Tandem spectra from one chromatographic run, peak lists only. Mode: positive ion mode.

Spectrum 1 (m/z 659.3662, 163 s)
m/z = 491.2495 345.1830 344.1815 326.1917 316.1644 263.1393 249.1235 247.1192 245.1266 244.1296 229.1266 227.1041 217.1327 200.1143 199.1111 169.0967 141.1032 120.0793
Intensity = 111 95 1000 52 66 70 52 67 91 83 102 303 85 52 112 214 167 88

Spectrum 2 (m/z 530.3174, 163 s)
m/z = 383.2273 302.1598 286.1876 284.1348 245.1287 230.1580 229.1561 217.1318 183.1535 155.0808 127.0854 120.0787
Intensity = 41 61 79 55 65 108 1000 72 51 231 156 53

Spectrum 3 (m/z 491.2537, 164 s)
m/z = 470.2395 405.1428 377.1685 376.1688 360.1927 264.1444 263.1381 246.1228 245.1324 229.1387 217.1338 212.1003 201.1062 181.0972 160.1007 137.0738 120.0826 104.0539
Intensity = 126 117 193 684 193 164 254 137 611 205 1000 114 246 377 111 108 199 485

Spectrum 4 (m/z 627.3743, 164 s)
m/z = 530.3104 399.1914 384.2307 383.2290 366.2218 337.2331 302.1404 287.1757 286.1763 270.1556 268.1605 252.1392 245.1302 230.1593 229.1548 217.1324 155.0827 127.0906
Intensity = 66 47 148 1000 50 49 48 85 236 94 42 47 156 66 876 109 215 131

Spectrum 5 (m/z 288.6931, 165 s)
m/z = 251.1532 224.1580 223.1577 206.1316 179.1345 178.1352 121.0432 116.0724 111.0735 110.0734 95.0607 93.0465 86.0966 83.0611 81.0463 70.0657
Intensity = 117 108 778 52 71 555 46 174 44 1000 97 50 41 61 47 134

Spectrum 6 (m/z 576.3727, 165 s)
m/z = 461.2855 439.2943 327.2112 326.2104 252.1528 251.1535 234.1252 230.1562 229.1547 224.1573 223.1562 212.1531 211.1464 184.1524 183.1515 178.1359 138.0676 110.0738
Intensity = 52 77 71 271 201 717 47 45 133 89 1000 62 781 74 435 226 88 177

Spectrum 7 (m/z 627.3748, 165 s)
m/z = 384.2319 383.2289 337.2253 286.1765 252.1331 245.1305 229.1555 217.1344 183.1490 156.0843 155.0825 127.0897
Intensity = 121 1000 66 224 52 129 694 193 60 43 192 83

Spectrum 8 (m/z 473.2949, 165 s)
m/z = 417.2668 376.2259 335.2205 327.1818 326.2486 263.1385 245.1290 230.1576 229.1558 218.1397 217.1351 215.1470 176.0530 120.0869 70.0701
Intensity = 52 102 55 52 47 107 127 111 1000 50 384 42 49 55 83

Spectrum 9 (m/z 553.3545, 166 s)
m/z = 439.1885 360.1920 337.2191 327.2086 326.2067 266.9468 263.1405 230.1551 229.1560 228.1268 217.1336 213.1230 211.1487 200.1398 184.1011 167.1097 136.0758 110.0701
Intensity = 166 311 90 206 1000 86 208 130 939 132 94 103 90 158 95 99 76 84

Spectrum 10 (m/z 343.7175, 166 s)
m/z = 311.1930 294.1668 224.1424 221.1010 215.1328 214.1333 211.1086 203.0738 197.0986 186.1350 183.1424 169.1145 157.1068 155.0823 152.0982 136.0833 120.0844 92.0271
Intensity = 254 283 283 217 283 1000 239 239 558 478 232 370 739 217 217 239 377 239

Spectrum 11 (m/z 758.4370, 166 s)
m/z = 589.3057 588.3050 471.2283 387.2382 345.1900 344.1831 268.1667 246.1384 245.1308 229.1224 228.1065 227.1033 217.1355 199.1081
Intensity = 61 197 61 61 127 1000 109 42 92 52 52 224 240 173

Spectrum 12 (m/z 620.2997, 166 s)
m/z = 360.1930 326.2008 294.1524 268.1562 263.1406 261.0894 251.1532 246.1348 245.1305 235.1492 233.0958 218.1326 217.1346 185.0952 183.1461 181.0781 167.0838 147.0780
Intensity = 202 186 138 94 303 279 143 200 568 103 250 182 1000 281 158 114 186 94

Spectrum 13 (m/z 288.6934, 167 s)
m/z = 251.1519 234.1260 224.1554 223.1560 206.1299 179.1365 178.1348 116.0722 111.0748 110.0736 95.0614 93.0448 86.0969 70.0685
Intensity = 231 42 128 797 80 94 642 146 113 1000 70 66 109 188

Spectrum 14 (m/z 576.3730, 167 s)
m/z = 327.2097 326.2057 252.1544 251.1512 229.1548 224.1615 223.1573 212.1451 211.1460 184.1549 183.1504 178.1352 138.0683 110.0736 70.0679
Intensity = 42 432 142 904 178 97 1000 77 610 58 319 136 43 183 46

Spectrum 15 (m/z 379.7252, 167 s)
m/z = 326.1648 268.1679 246.1340 245.1295 229.1210 227.1100 218.1413 217.1344 199.1113 197.1237 183.1128 181.0952 171.1133 143.1197 120.0809 84.0473 72.0849 70.0690
Intensity = 72 217 64 380 336 164 94 1000 359 92 101 62 148 118 114 84 140 291

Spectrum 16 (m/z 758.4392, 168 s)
m/z = 589.3073 588.3046 491.2486 471.2225 387.2388 345.1857 344.1838 326.1736 268.1672 245.1297 229.1177 227.1034 217.1336 199.1100
Intensity = 48 162 42 41 43 147 1000 40 90 107 71 173 149 87

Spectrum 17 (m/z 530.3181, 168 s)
m/z = 383.2299 286.1783 284.1447 230.1606 229.1558 217.1357 155.0833 127.0878 120.0847 70.0669
Intensity = 42 73 49 120 1000 41 324 107 57 50

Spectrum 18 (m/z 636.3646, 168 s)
m/z = 377.1930 376.1886 358.2130 280.1367 279.1349 262.1285 261.1282 234.1362 233.1340 136.0766 120.0818 116.0695 70.0686
Intensity = 80 262 81 52 183 207 853 184 1000 49 122 62 67

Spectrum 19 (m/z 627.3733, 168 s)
m/z = 531.3052 530.2935 384.2341 383.2290 365.2136 344.1958 337.2256 287.1851 286.1772 270.1486 245.1304 230.1505 229.1546 217.1349 183.1471 155.0820 120.0816 86.0972
Intensity = 54 67 178 1000 72 60 82 81 323 52 217 96 678 227 69 152 49 60

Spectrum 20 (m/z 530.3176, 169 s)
m/z = 284.1404 230.1596 229.1576 155.0830 127.0891
Intensity = 60 81 1000 296 120

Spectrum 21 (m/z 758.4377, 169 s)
m/z = 589.3070 588.3032 491.2509 345.1866 344.1834 268.1647 247.1288 245.1295 229.1210 227.1041 217.1352 199.1094
Intensity = 54 190 41 124 1000 73 51 130 84 238 199 69

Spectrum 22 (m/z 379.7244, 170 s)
m/z = 357.1587 299.1481 245.1316 230.1149 229.1184 227.1010 217.1346 199.1123 195.0707 183.1146 171.1110 169.1287 158.0993 141.1036 136.0790 120.0888 118.0885 70.0695
Intensity = 64 60 180 72 170 208 1000 92 58 177 130 82 58 111 61 58 110 105

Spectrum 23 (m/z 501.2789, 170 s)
m/z = 408.1895 387.2059 338.2328 337.2271 301.1947 261.1250 252.1303 245.1278 240.1744 233.1275 230.1152 217.1361 213.0886 204.1399 183.1515 155.0837 136.0786 133.0595
Intensity = 99 109 108 326 146 220 156 136 155 184 1000 267 103 93 397 188 165 93

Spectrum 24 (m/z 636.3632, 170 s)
m/z = 378.1993 377.1944 376.1862 358.2150 279.1362 262.1321 261.1292 234.1384 233.1336 217.1309 136.0781 120.0811 116.0724 86.0974
Intensity = 42 51 345 58 188 142 782 171 1000 44 113 105 53 48

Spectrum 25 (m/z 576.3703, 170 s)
m/z = 383.2352 326.2084 252.1543 251.1539 233.1067 229.1558 224.1609 223.1560 217.1258 212.1475 211.1485 184.1432 183.1503 178.1351 138.0611 116.0730 110.0743 86.0974
Intensity = 107 380 352 624 117 628 215 1000 135 165 883 155 481 211 121 197 250 125

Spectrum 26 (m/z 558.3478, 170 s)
m/z = 542.2761 502.1974 472.2750 421.6932 383.1822 365.2264 361.1977 360.1924 344.1904 297.8487 286.1729 264.1367 263.1420 229.1599 201.1197 182.0920 171.1535 149.0950
Intensity = 101 74 79 74 84 79 86 1000 84 86 96 199 926 76 76 74 101 91

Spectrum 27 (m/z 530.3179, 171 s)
m/z = 284.1421 230.1602 229.1579 155.0835 127.0897 120.0835
Intensity = 64 89 1000 273 172 41

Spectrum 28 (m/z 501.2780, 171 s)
m/z = 408.1849 399.2091 337.2404 301.1902 261.1246 252.1335 245.1259 233.1322 231.1180 230.1158 217.1327 213.0856 183.1502 155.0843 140.0756 136.0779 120.0848 70.0697
Intensity = 324 266 246 262 387 348 340 242 277 1000 309 648 336 805 219 344 355 379

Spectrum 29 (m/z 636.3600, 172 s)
m/z = 493.2676 439.2918 408.1808 376.1897 358.6664 358.2175 279.1299 262.1242 261.1267 234.1281 233.1342 229.1553 219.0828 155.0829 120.0834 116.0739 86.0975 70.0681
Intensity = 97 109 142 263 99 172 169 130 771 87 1000 116 92 116 314 244 169 157

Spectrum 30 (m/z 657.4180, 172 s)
m/z = 459.2715 361.1974 360.1948 324.1927 298.2140 296.2006 264.1445 263.1406 253.1953 229.1550 199.1451 197.1310 171.1472 166.0840 155.0846 126.0579
Intensity = 46 193 1000 47 53 41 63 728 47 70 239 61 124 40 45 51

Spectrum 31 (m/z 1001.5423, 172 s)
m/z = 838.4391 773.3842 772.4237 741.3793 594.3259 440.2501 408.1812 399.1828 387.2118 366.2259 365.2177 338.2357 337.2318 261.1259 252.1315 233.1289 230.1169 213.0864
Intensity = 182 130 195 166 1000 140 192 166 153 257 974 279 744 626 133 451 747 146

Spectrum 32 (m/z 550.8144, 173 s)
m/z = 439.1900 365.2159 338.2249 337.2262 263.1397 252.1336 245.1309 235.1402 231.1156 230.1184 229.1539 217.1334 213.0913 211.1473 183.1543 155.0815 136.0755 70.0655
Intensity = 136 264 120 521 167 261 464 236 131 1000 302 238 225 180 330 284 313 118

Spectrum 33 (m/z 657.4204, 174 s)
m/z = 459.2673 361.1977 360.1946 264.1477 263.1416 199.1451 171.1522
Intensity = 41 249 1000 61 523 279 88

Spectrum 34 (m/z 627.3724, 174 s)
m/z = 530.2899 441.7156 437.7459 399.2087 384.2422 383.2287 337.2274 303.1186 302.1504 286.1803 275.1530 245.1266 230.1589 229.1556 218.1400 213.0860 197.1592 70.0626
Intensity = 206 120 138 178 292 639 201 103 106 407 117 201 238 1000 143 192 112 198

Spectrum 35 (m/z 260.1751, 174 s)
m/z = 242.1512 188.8799 188.0802 180.0847 175.0658 173.0755 172.0756 170.0748 162.0554 159.0657 158.0591 147.0663 144.0407 139.0512 134.0537 129.0681 120.0846 105.0730
Intensity = 119 119 137 128 1000 137 361 128 220 414 123 181 181 123 194 128 141 132

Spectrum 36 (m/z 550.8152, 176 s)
m/z = 399.1987 365.2217 338.2286 337.2236 252.1393 245.1350 240.1729 235.1476 231.1203 230.1169 229.1540 224.1409 217.1345 213.0849 211.1498 183.1486 155.0815 136.0764
Intensity = 196 134 149 392 310 152 144 141 162 1000 236 127 587 452 101 349 317 372

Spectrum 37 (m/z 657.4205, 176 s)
m/z = 459.2657 395.2682 361.1942 360.1915 324.1822 296.1919 263.1396 199.1433 197.1313 171.1472 169.1324
Intensity = 50 50 231 1000 76 91 451 184 70 120 43

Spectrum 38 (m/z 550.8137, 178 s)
m/z = 371.2086 365.2197 338.2253 337.2260 263.1429 252.1360 245.1336 240.1723 235.1488 230.1139 229.1564 217.1312 213.0925 211.1436 183.1497 155.0823 136.0791 120.0776
Intensity = 121 267 138 501 227 151 129 196 168 1000 624 151 111 253 433 213 180 114

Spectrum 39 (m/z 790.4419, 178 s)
m/z = 531.3001 530.2984 505.2446 390.1794 385.2385 384.2303 383.2312 337.2210 287.1770 286.1790 261.1258 234.1276 233.1313 230.1565 229.1543 217.1351 155.0795 136.0768
Intensity = 73 216 64 117 86 156 1000 102 59 193 225 68 87 67 552 62 80 145

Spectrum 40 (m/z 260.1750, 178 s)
m/z = 214.1293 188.0682 187.0913 186.0958 184.0667 183.0736 175.0630 172.0779 170.0997 163.0582 159.0690 154.0620 147.0627 146.0596 145.9903 142.0359 129.1042 116.0540
Intensity = 154 154 282 160 147 173 622 410 205 244 1000 282 147 263 205 160 154 282

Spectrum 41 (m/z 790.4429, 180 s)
m/z = 531.3036 530.2964 408.1929 390.1786 384.2408 383.2326 338.2271 286.1804 262.1278 261.1254 252.1368 245.1353 233.1291 230.1507 229.1556 217.1353 155.0833 136.0761
Intensity = 86 165 91 80 120 1000 59 307 72 237 78 62 181 74 648 88 178 117

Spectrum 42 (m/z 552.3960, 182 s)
m/z = 439.2903 324.2304 306.2189 278.2196 245.1242 230.1558 229.1548 217.1317 211.1449 184.1582 183.1497 86.0984 70.0680
Intensity = 57 91 57 40 60 71 1000 47 488 44 373 63 47

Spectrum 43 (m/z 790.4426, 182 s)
m/z = 627.3507 562.2585 531.2978 530.2983 408.1889 390.1766 385.2227 384.2296 383.2335 287.1719 286.1751 261.1313 233.1273 230.1550 229.1557 217.1325 155.0834 120.0857
Intensity = 79 67 99 147 149 91 67 160 1000 90 330 71 126 141 721 74 292 75

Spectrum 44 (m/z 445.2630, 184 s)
m/z = 408.1980 365.2179 360.1964 342.1770 302.1506 286.1812 284.1490 275.1487 263.1388 245.1279 235.1463 230.1582 229.1555 217.1333 155.0840 137.0815 136.0771 119.0531
Intensity = 146 108 117 100 138 217 157 106 165 401 317 165 1000 629 406 111 661 146

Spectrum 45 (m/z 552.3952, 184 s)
m/z = 439.2867 421.2870 324.2305 255.1764 230.1607 229.1560 212.1440 211.1458 183.1493 86.0992
Intensity = 45 47 192 42 159 1000 56 456 277 59

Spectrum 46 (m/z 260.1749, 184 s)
m/z = 242.1611 214.1259 212.1102 197.0966 189.0727 186.0914 184.0795 176.0671 175.0695 174.0623 172.0743 162.0593 160.0930 159.0686 146.0596 144.0434 130.0693 116.0540
Intensity = 230 72 79 72 84 213 65 185 408 72 134 161 62 1000 175 77 72 84

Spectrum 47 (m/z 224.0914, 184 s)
m/z = 208.0586 207.0564 181.0783 180.0629 179.0607 152.0538
Intensity = 53 362 47 147 1000 50

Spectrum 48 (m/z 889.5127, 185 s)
m/z = 628.3580 627.3521 479.2697 399.2090 385.2353 384.2313 383.2304 360.1915 337.2169 286.1803 263.1419 245.1293 240.1695 235.1443 229.1585 217.1394 155.0780
Intensity = 48 245 77 74 45 120 1000 98 57 116 130 134 42 90 238 57 58

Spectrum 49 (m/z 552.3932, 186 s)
m/z = 421.2810 408.0225 329.1913 324.2202 308.1889 306.2227 290.7518 263.1595 235.1406 230.1275 229.1578 227.0693 213.1232 211.1441 183.1478 173.1307 155.0890 116.0746
Intensity = 56 60 46 62 76 63 73 66 92 72 1000 54 44 186 176 49 53 93

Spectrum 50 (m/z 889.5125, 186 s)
m/z = 627.3458 507.2552 384.2339 383.2287 360.1888 286.1744 270.1455 263.1391 245.1306 229.1542 217.1368 136.0760
Intensity = 201 49 226 1000 76 150 68 127 63 217 87 47

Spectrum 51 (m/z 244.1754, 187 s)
m/z = 244.1742 242.1512 187.0622 185.0799 184.0770 183.0650 175.0613 173.0720 172.0800 170.0582 160.0727 159.0667 145.0522 110.0769
Intensity = 1000 174 91 105 188 105 112 109 123 109 105 250 72 98

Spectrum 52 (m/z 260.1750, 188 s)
m/z = 242.1541 200.1058 199.0972 198.0839 188.0722 187.0885 186.0896 183.0823 176.0669 175.0635 172.0812 160.0727 159.0671 158.0592 147.0687 146.0612 144.0561 130.0662
Intensity = 156 103 85 83 139 115 259 77 118 1000 173 116 434 259 278 205 81 141

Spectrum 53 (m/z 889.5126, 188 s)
m/z = 628.3631 627.3522 530.2957 385.2350 384.2315 383.2283 361.1984 360.1969 286.1752 263.1422 252.1367 245.1308 235.1532 230.1551 229.1554 217.1362
Intensity = 41 228 62 49 199 1000 49 125 198 124 50 71 44 64 289 218

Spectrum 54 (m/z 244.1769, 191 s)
m/z = 198.0645 196.0870 185.0889 184.0925 175.0654 173.0774 172.0793 160.0741 159.0707 158.0594
Intensity = 361 385 265 494 373 289 602 1000 795 325

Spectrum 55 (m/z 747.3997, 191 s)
m/z = 570.3423 469.2492 441.2477 376.1877 374.2157 373.2298 372.1964 364.1555 279.1315 267.1142 262.1270 261.1248 238.9881 234.1294 233.1320 231.1120 199.1155 136.0800
Intensity = 50 106 65 276 65 61 99 61 77 56 191 404 54 103 1000 49 50 61

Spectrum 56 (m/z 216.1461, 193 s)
m/z = 214.1299 173.0869 172.0916 160.0750 159.0716 158.0639 157.0754 132.0763 131.0674 130.0696
Intensity = 49 162 172 154 1000 103 75 67 98 54

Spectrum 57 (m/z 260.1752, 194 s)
m/z = 258.1501 214.1176 213.1136 188.0725 187.0930 186.0900 176.0667 175.0610 173.0802 172.0821 163.0601 162.0600 159.0704 158.0589 147.0663 146.0615 130.0618 116.0501
Intensity = 153 141 58 141 61 166 284 1000 73 188 102 223 997 178 66 148 80 64

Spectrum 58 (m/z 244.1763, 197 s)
m/z = 228.1362 212.0818 201.0802 200.0602 186.0545 184.0836 184.0231 173.1303 173.0716 172.0752 168.0853 161.0618 159.0677 158.0533 146.0593 130.0690 118.0673 113.1539
Intensity = 147 119 175 158 361 169 130 169 113 435 147 175 1000 107 215 350 192 124

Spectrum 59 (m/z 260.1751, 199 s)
m/z = 200.1061 188.0665 187.0882 186.0925 177.0693 176.0688 175.0631 172.0748 162.0554 160.0785 159.0678 158.0606 147.0685 146.0646 133.0519 130.0692 129.0607 116.0539
Intensity = 123 190 131 434 94 158 1000 355 286 131 942 211 155 136 80 157 64 120

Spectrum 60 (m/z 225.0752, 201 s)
m/z = 208.0613 207.0574 197.0708 180.0676 179.0603 171.0567 159.0645 152.0519
Intensity = 85 240 130 80 1000 45 69 114

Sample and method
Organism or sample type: Pseudomonas aeruginosa
Acquired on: microTOF LC
Strain: PA14
Genotype: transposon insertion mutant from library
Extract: ethyl acetate/methanol
Title: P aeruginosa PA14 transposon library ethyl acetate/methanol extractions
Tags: proteomics
